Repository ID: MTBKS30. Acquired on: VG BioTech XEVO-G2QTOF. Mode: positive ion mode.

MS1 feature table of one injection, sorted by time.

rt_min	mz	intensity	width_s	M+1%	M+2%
10.86	149.926	2.1e2	2	-	-
10.86	281.260	1.7e2	2	-	-
10.86	251.046	1.7e2	2	-	-
10.86	141.959	1.1e2	6	-	-
10.86	163.041	2.6e2	7	-	-
10.86	547.374	2.0e2	4	-	-
10.86	200.167	1.4e2	4	-	-
10.86	353.085	1.4e2	5	-	-
10.87	381.081	4.1e2	6	-	-
10.87	265.253	2.4e2	9	-	-
10.87	285.278	1.9e2	4	-	-
10.87	526.423	1.9e2	5	-	-
10.87	199.170	1.8e2	3	-	-
10.87	213.219	1.7e2	5	-	-
10.87	482.403	1.7e2	2	-	-
10.87	239.236	1.6e2	6	-	-
10.87	99.081	1.3e2	5	-	-
10.87	137.131	1.3e2	14	-	-
10.88	263.238	2.7e2	6	-	-
10.88	466.411	1.6e2	5	-	-
10.88	371.101	1.6e2	5	-	-
10.88	592.392	1.5e2	5	-	-
10.88	182.967	1.5e2	4	-	-
10.88	381.092	1.3e2	6	-	-
10.88	139.989	1.3e2	5	-	-
10.90	297.239	4.3e2	13	-	-
10.90	503.331	4.2e2	10	-	-
10.90	635.416	2.6e2	5	-	-
10.90	335.195	2.1e2	6	-	-
10.90	89.507	1.7e2	7	-	-
10.90	204.137	1.3e2	9	-	-
10.90	127.038	1.3e2	4	-	-
10.91	465.377	2.9e2	6	-	-
10.91	235.207	1.9e2	5	-	-
10.91	614.491	1.8e2	4	-	-
10.91	518.361	1.7e2	5	-	-
10.91	460.322	1.7e2	8	-	-
10.91	247.240	1.4e2	6	-	-
10.91	111.523	1.3e2	7	-	-
10.91	254.152	1.3e2	6	-	-
10.91	173.129	1.2e2	8	-	-
10.91	373.269	1.2e2	6	-	-
10.92	547.356	4.4e2	7	37	-
10.92	333.299	4.1e2	4	-	-
10.92	570.449	2.4e2	9	-	-
10.92	422.386	1.7e2	9	-	-
10.92	253.213	1.4e2	4	-	-
10.92	367.183	1.2e2	4	-	-
10.92	136.062	1.2e2	4	-	-
10.93	526.431	3.8e2	6	-	-
10.93	109.101	2.8e2	5	-	-
10.93	255.223	2.6e2	5	-	-
10.93	279.089	2.6e2	7	-	-
10.93	181.122	2.4e2	8	-	-
10.93	282.277	1.4e2	5	-	-
10.93	635.395	1.3e2	6	-	-
10.93	237.215	1.3e2	7	-	-
10.94	482.402	3.4e2	4	-	-
10.94	591.387	3.2e2	8	-	-
10.94	615.408	2.0e2	3	-	-
10.94	265.248	2.0e2	4	-	-
10.94	599.413	1.9e2	3	-	-
10.94	111.117	1.3e2	7	-	-
10.94	139.113	1.3e2	12	-	-
10.95	158.114	2.2e2	4	-	-
10.95	268.080	2.1e2	16	-	-
10.95	182.984	2.1e2	7	-	-
10.95	411.209	2.0e2	7	-	-
10.95	449.099	1.8e2	9	-	-
10.95	435.284	1.1e2	6	-	-
10.96	153.128	3.8e2	14	-	-
10.96	321.213	3.8e2	4	-	-
10.96	503.319	3.0e2	3	-	-
10.96	355.073	2.7e2	5	-	-
10.96	123.116	2.4e2	13	-	-
10.96	438.369	2.0e2	3	-	-
10.96	466.402	2.0e2	3	-	-
10.96	153.139	1.9e2	3	-	-
10.96	235.138	1.6e2	8	-	-
10.96	527.437	1.1e2	6	-	-
10.97	635.421	2.6e2	5	-	-
10.97	112.020	2.2e2	9	-	-
10.97	241.216	2.1e2	6	-	-
10.97	504.335	1.9e2	4	-	-
10.97	282.214	1.2e2	8	-	-
10.98	712.367	1.5e2	5	-	-
10.98	199.204	1.1e2	9	-	-
10.99	223.987	3.7e2	11	-	-
10.99	227.196	1.9e2	6	-	-
10.99	249.253	1.9e2	9	-	-
10.99	723.482	1.7e2	7	-	-
10.99	679.417	1.6e2	8	-	-
10.99	711.372	1.6e2	9	-	-
10.99	349.181	1.3e2	6	-	-
10.99	377.328	3.6e2	5	-	-
10.99	254.154	3.2e2	7	-	-
10.99	293.213	2.1e2	15	-	-
10.99	528.239	2.0e2	3	-	-
10.99	269.245	1.8e2	5	-	-
10.99	381.165	1.7e2	10	-	-
10.99	143.103	1.2e2	7	-	-
10.99	927.243	1.2e2	8	-	-
11.01	391.284	2.4e2	11	-	-
11.01	509.176	2.0e2	10	-	-
11.01	100.074	2.0e2	6	-	-
11.01	570.461	1.8e2	8	-	-
11.01	136.020	1.5e2	10	-	-
11.01	237.219	1.3e2	10	-	-
11.01	465.370	1.2e2	6	-	-
11.01	90.503	1.1e2	11	-	-
11.04	100.076	3.5e2	6	-	-
11.04	114.091	1.6e2	15	-	-
11.04	251.190	1.4e2	8	-	-
11.04	88.075	1.3e2	21	-	-
11.05	187.125	2.5e2	15	-	-
11.05	365.166	1.9e2	6	-	-
11.05	351.189	1.8e2	3	-	-
11.05	103.957	1.6e2	6	-	-
11.05	565.141	1.5e2	7	-	-
11.05	177.052	1.1e2	13	-	-
11.06	239.146	2.6e2	7	-	-
11.06	284.910	1.9e2	5	-	-
11.06	210.146	1.6e2	7	-	-
11.06	591.390	1.5e2	15	-	-
11.06	212.124	1.3e2	16	-	-
11.06	608.264	1.3e2	6	-	-
11.08	198.146	2.3e2	10	-	-
11.08	241.178	1.8e2	5	-	-
11.08	702.540	1.2e2	7	-	-
11.08	150.933	1.2e2	5	-	-
11.08	182.985	1.2e2	11	-	-
11.10	235.181	3.1e2	8	-	-
11.10	170.095	2.6e2	26	-	-
11.10	659.227	2.6e2	3	-	-
11.10	679.448	1.6e2	9	-	-
11.11	235.177	4.3e2	16	-	-
11.11	295.227	2.4e2	8	-	-
11.11	609.264	1.6e2	8	-	-
11.11	612.323	1.3e2	5	-	-
11.12	289.142	3.0e2	8	-	-
11.12	391.278	2.5e2	4	-	-
11.12	283.226	2.4e2	5	-	-
11.12	354.418	1.7e2	11	-	-
11.12	265.248	1.6e2	9	-	-
11.12	227.177	1.1e2	11	-	-
11.12	525.223	1.1e2	15	-	-
11.13	283.258	3.6e2	5	-	-
11.13	236.143	2.8e2	15	-	-
11.13	279.091	2.2e2	6	-	-
11.13	169.085	1.2e2	9	-	-
11.15	124.088	3.7e2	5	-	-
11.15	140.106	1.5e2	19	-	-
11.15	207.167	1.2e2	6	-	-
11.15	767.498	1.1e2	17	-	-
11.15	345.244	1.1e2	15	-	-
11.18	136.020	1.9e2	7	-	-
11.18	182.187	1.9e2	7	-	-
11.20	198.150	3.5e2	9	-	-
11.20	547.357	1.7e2	4	-	-
11.21	112.086	2.8e2	15	-	-
11.21	499.101	1.8e2	3	-	-
11.21	212.129	1.6e2	15	-	-
11.21	595.262	1.5e2	4	-	-
11.23	473.322	3.3e2	4	-	-
11.23	184.985	2.5e2	7	-	-
11.23	279.229	2.2e2	16	-	-
11.23	283.266	2.1e2	8	-	-
11.23	566.155	1.3e2	9	-	-
11.24	349.177	3.3e2	9	-	-
11.24	142.097	2.8e2	18	-	-
11.24	130.123	1.3e2	9	-	-
11.26	281.253	1.6e2	6	-	-
11.26	187.132	1.5e2	9	-	-
11.27	241.159	2.6e2	4	-	-
11.27	129.111	2.2e2	10	-	-
11.27	212.163	2.2e2	15	-	-
11.27	112.019	2.1e2	10	-	-
11.27	693.460	1.5e2	10	-	-
11.27	399.197	1.4e2	12	-	-
11.27	354.399	1.1e2	7	-	-
11.30	525.228	3.5e2	16	-	-
11.30	143.125	2.5e2	19	-	-
11.30	385.352	1.9e2	7	-	-
11.30	241.170	1.9e2	6	-	-
11.30	321.135	1.4e2	4	-	-
11.30	70.063	1.3e2	13	-	-
11.32	153.124	1.6e2	6	-	-
11.32	158.153	1.3e2	39	-	-
11.33	254.157	2.8e2	9	-	-
11.33	423.313	2.2e2	11	-	-
11.33	233.079	2.1e2	9	-	-
11.33	236.964	2.0e2	11	-	-
11.33	413.172	1.7e2	8	-	-
11.33	567.158	1.6e2	6	-	-
11.33	207.163	1.5e2	7	-	-
11.34	525.237	3.1e2	8	-	-
11.34	399.190	2.5e2	6	-	-
11.34	381.172	2.2e2	19	-	-
11.34	70.066	2.2e2	3	-	-
11.34	525.210	1.8e2	5	-	-
11.34	631.122	1.7e2	4	-	-
11.34	351.186	1.6e2	8	-	-
11.34	184.135	1.4e2	12	-	-
11.34	369.207	1.3e2	10	-	-
11.35	367.187	3.2e2	15	-	-
11.35	610.179	2.0e2	11	56	-
11.35	140.105	2.0e2	9	-	-
11.35	415.190	1.7e2	11	-	-
11.35	397.162	1.3e2	9	-	-
11.35	381.159	1.2e2	12	-	-
11.35	429.230	1.1e2	6	-	-
11.37	349.175	4.1e2	6	-	-
11.37	353.206	2.8e2	10	-	-
11.37	526.220	2.0e2	4	-	-
11.37	187.123	1.6e2	12	-	-
11.37	60.045	1.1e2	16	-	-
11.38	199.176	1.3e2	9	-	-
11.38	334.048	1.1e2	10	-	-
11.39	564.404	1.6e2	4	-	-
11.39	184.130	1.1e2	10	-	-
11.44	567.163	1.6e2	5	-	-
11.44	347.183	1.5e2	13	-	-
11.45	541.225	1.2e2	19	-	-
11.46	198.149	2.5e2	13	-	-
11.46	251.188	1.6e2	9	-	-
11.46	235.187	1.4e2	4	-	-
11.46	545.864	1.2e2	8	-	-
11.47	501.836	4.0e2	9	-	-
11.47	191.962	1.5e2	10	-	-
11.47	132.135	1.2e2	2	-	-
11.49	167.034	4.1e2	4	-	-
11.49	985.641	3.8e2	12	-	-
11.49	512.810	3.6e2	6	-	-
11.49	279.156	3.6e2	8	-	-
11.49	231.099	2.9e2	12	-	-
11.49	235.178	2.6e2	11	-	-
11.49	501.848	2.5e2	9	-	-
11.49	236.967	2.4e2	6	-	-
11.49	1030.670	2.4e2	4	-	-
11.49	523.847	2.2e2	12	-	-
11.49	236.148	1.9e2	9	-	-
11.49	235.136	1.5e2	17	-	-
11.49	227.184	1.3e2	10	-	-
11.49	201.169	1.1e2	16	-	-
11.50	513.302	3.2e2	9	46	-
11.50	1029.687	2.2e2	5	-	-
11.50	556.330	2.1e2	8	-	-
11.50	136.022	1.9e2	15	-	-
11.50	279.229	1.6e2	5	-	-
11.50	565.129	1.2e2	10	-	-
11.50	345.038	1.2e2	9	-	-
11.52	985.672	3.9e2	4	-	-
11.52	898.610	3.7e2	6	59	-
11.52	854.592	3.1e2	6	-	-
11.52	876.652	1.5e2	8	-	-
11.52	431.178	1.3e2	8	-	-
11.53	810.533	4.3e2	10	57	-
11.53	700.557	3.9e2	7	-	-
11.53	491.286	3.5e2	8	-	-
11.53	656.537	3.4e2	5	-	-
11.53	788.620	3.4e2	5	-	-
11.53	336.199	1.4e2	8	-	-
11.57	941.627	3.9e2	6	-	-
11.57	656.522	3.5e2	5	-	-
11.57	369.199	1.6e2	8	-	-
11.57	413.180	1.4e2	9	-	-
11.57	200.129	1.2e2	13	-	-
11.58	568.483	4.3e2	6	-	-
11.58	524.453	4.2e2	6	-	-
11.58	546.372	1.8e2	4	-	-
11.58	468.283	1.6e2	9	-	-
11.59	634.447	3.9e2	5	-	-
11.59	810.550	3.5e2	7	-	-
11.59	143.123	2.3e2	12	-	-
11.59	679.446	1.9e2	6	-	-
11.59	142.102	1.5e2	6	-	-
11.60	568.471	3.3e2	3	-	-
11.60	458.328	2.4e2	8	-	-
11.60	565.156	2.3e2	7	-	-
11.60	855.591	1.6e2	9	-	-
11.60	129.067	1.4e2	21	-	-
11.61	158.112	3.1e2	7	-	-
11.61	277.106	2.0e2	11	-	-
11.61	679.454	1.7e2	4	-	-
11.61	114.092	1.4e2	18	-	-
11.62	534.818	2.9e2	13	-	-
11.62	635.447	2.7e2	3	-	-
11.62	502.359	2.4e2	4	-	-
11.62	365.170	2.3e2	5	-	-
11.62	383.179	1.4e2	12	-	-
11.62	284.327	1.2e2	3	-	-
11.63	233.078	3.3e2	7	-	-
11.63	184.988	1.9e2	8	-	-
11.63	369.205	1.9e2	8	-	-
11.63	212.126	1.4e2	3	-	-
11.64	633.420	2.6e2	7	-	-
11.64	210.148	1.6e2	6	-	-
11.65	130.160	4.2e2	5	-	-
11.65	112.084	2.3e2	7	-	-
11.65	634.429	2.3e2	10	-	-
11.65	124.090	1.9e2	7	-	-
11.65	70.065	1.8e2	11	-	-
11.65	545.366	1.4e2	6	-	-
11.65	203.185	1.3e2	6	-	-
11.66	153.140	4.2e2	15	-	-
11.66	365.165	3.4e2	10	-	-
11.66	254.152	2.7e2	7	-	-
11.66	545.387	2.6e2	6	-	-
11.66	678.454	1.4e2	5	-	-
11.66	458.278	1.3e2	6	-	-
11.66	122.929	1.2e2	6	-	-
11.66	182.189	1.2e2	22	-	-
11.67	568.475	1.7e2	4	-	-
11.67	212.130	1.4e2	4	-	-
11.70	415.187	2.2e2	5	-	-
11.70	279.095	1.8e2	10	-	-
11.70	189.961	1.5e2	16	-	-
11.70	422.305	1.4e2	6	-	-
11.72	129.110	3.0e2	8	-	-
11.72	399.192	2.6e2	6	-	-
11.72	146.985	2.5e2	4	-	-
11.72	132.141	1.4e2	10	-	-
11.72	566.158	1.2e2	4	-	-
11.72	283.259	1.2e2	6	-	-
11.73	367.182	3.1e2	7	-	-
11.73	235.182	1.9e2	7	-	-
11.73	241.163	1.2e2	6	-	-
11.73	567.152	1.1e2	6	-	-
11.74	351.190	4.4e2	5	-	-
11.74	184.982	1.6e2	6	-	-
11.74	170.099	1.5e2	21	-	-
11.75	207.159	2.3e2	7	-	-
11.75	809.533	2.0e2	9	-	-
11.75	428.999	1.9e2	8	-	-
11.75	112.018	1.2e2	7	-	-
11.75	275.121	1.1e2	4	-	-
11.76	187.129	2.2e2	9	-	-
11.76	111.021	2.1e2	7	-	-
11.76	59.059	1.4e2	7	-	-
11.76	129.066	1.2e2	3	-	-
11.77	458.271	2.2e2	7	-	-
11.77	235.174	1.8e2	6	-	-
11.77	234.966	1.5e2	8	-	-
11.77	429.152	1.3e2	4	-	-
11.77	351.204	1.2e2	7	-	-
11.78	638.419	2.2e2	5	-	-
11.78	233.079	2.2e2	5	-	-
11.78	210.151	1.5e2	8	-	-
11.78	191.962	1.3e2	14	-	-
11.79	202.177	4.0e2	8	-	-
11.79	367.188	3.9e2	8	-	-
11.79	112.087	3.8e2	3	-	-
11.79	765.496	1.7e2	6	-	-
11.79	379.151	1.3e2	3	-	-
11.80	130.163	1.7e2	10	-	-
11.81	231.098	1.9e2	8	-	-
11.81	170.095	1.8e2	15	-	-
11.81	281.294	1.5e2	9	-	-
11.81	429.245	1.5e2	11	-	-
11.81	236.152	1.3e2	4	-	-
11.84	153.137	3.8e2	8	-	-
11.84	637.400	3.4e2	7	-	-
11.84	122.925	2.7e2	13	-	-
11.84	570.357	1.4e2	13	-	-
11.84	409.183	1.2e2	7	-	-
11.85	198.148	2.4e2	9	-	-
11.85	235.179	2.3e2	8	-	-
11.85	345.044	1.3e2	6	-	-
11.86	234.961	3.0e2	9	-	-
11.87	104.109	4.2e2	2	-	-
11.87	353.207	2.3e2	8	-	-
11.87	1013.648	1.4e2	4	-	-
11.88	236.964	2.3e2	8	-	-
11.89	969.656	3.9e2	8	49	-
11.89	527.325	3.6e2	4	-	-
11.89	549.326	2.1e2	7	-	-
11.89	331.154	1.3e2	3	-	-
11.91	969.639	4.4e2	6	-	-
11.91	570.345	2.5e2	8	75	-
11.91	516.360	2.3e2	7	-	-
11.91	369.204	1.7e2	2	-	-
11.91	525.219	1.6e2	6	-	-
11.91	494.350	1.2e2	8	-	-
11.92	504.819	3.1e2	8	-	-
11.92	515.851	3.0e2	8	-	-
11.92	112.086	2.9e2	12	-	-
11.92	838.587	2.8e2	6	-	-
11.92	525.228	2.7e2	5	-	-
11.92	354.404	2.5e2	14	-	-
11.92	251.187	1.7e2	5	-	-
11.92	102.073	1.3e2	13	-	-
11.93	1013.672	2.6e2	6	-	-
11.93	537.865	2.1e2	6	-	-
11.93	482.795	1.5e2	5	-	-
11.94	926.621	3.3e2	9	-	-
11.94	399.192	2.7e2	4	-	-
11.94	381.163	2.5e2	13	-	-
11.94	493.843	2.4e2	8	-	-
11.94	136.018	1.5e2	10	-	-
11.97	504.802	3.0e2	9	-	-
